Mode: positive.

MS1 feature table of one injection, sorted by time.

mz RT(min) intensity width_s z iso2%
603.138 3.86 4.0e1 6 - -
598.138 3.87 9.1e0 4 - -
599.609 3.88 2.1e1 4 - -
618.068 3.89 4.7e1 2 - -
1183.230 3.89 4.2e1 2 - -
592.617 3.89 2.7e1 3 - -
155.007 3.89 2.3e1 4 - -
141.092 3.89 1.7e1 5 - -
591.618 3.90 2.5e1 4 - -
169.053 3.91 1.9e1 2 - -
111.024 3.92 2.6e1 5 - -
115.972 3.92 1.0e1 5 - -
667.103 3.92 3.6e1 3 - -
147.048 3.92 6.1e0 5 - -
633.161 3.93 3.9e1 4 - -
333.045 3.93 2.5e1 4 - -
112.017 3.94 2.2e1 5 - -
346.193 3.95 1.0e1 5 - -
130.971 3.97 2.9e1 12 - -
177.058 3.97 1.3e1 4 - -
175.153 3.99 2.7e1 4 - -
102.096 3.99 2.3e1 7 - -
349.156 3.99 1.4e1 4 - -
155.003 4.00 3.0e1 9 - -
601.289 4.01 2.2e1 4 - -
110.020 4.01 1.0e1 5 - -
147.051 4.02 1.2e1 4 - -
227.168 4.03 3.7e1 3 - -
644.290 4.03 3.3e1 3 - -
173.137 4.03 2.3e1 3 - -
389.228 4.03 1.2e1 3 - -
114.971 4.03 7.1e0 6 - -
111.023 4.03 2.9e1 16 - -
660.817 4.03 2.4e1 2 - -
667.142 4.03 1.2e1 3 - -
156.974 4.03 6.1e0 3 - -
127.078 4.04 2.8e1 3 - -
587.145 4.05 3.8e1 3 - -
145.968 4.05 6.1e0 8 - -
153.016 4.06 8.1e0 4 - -
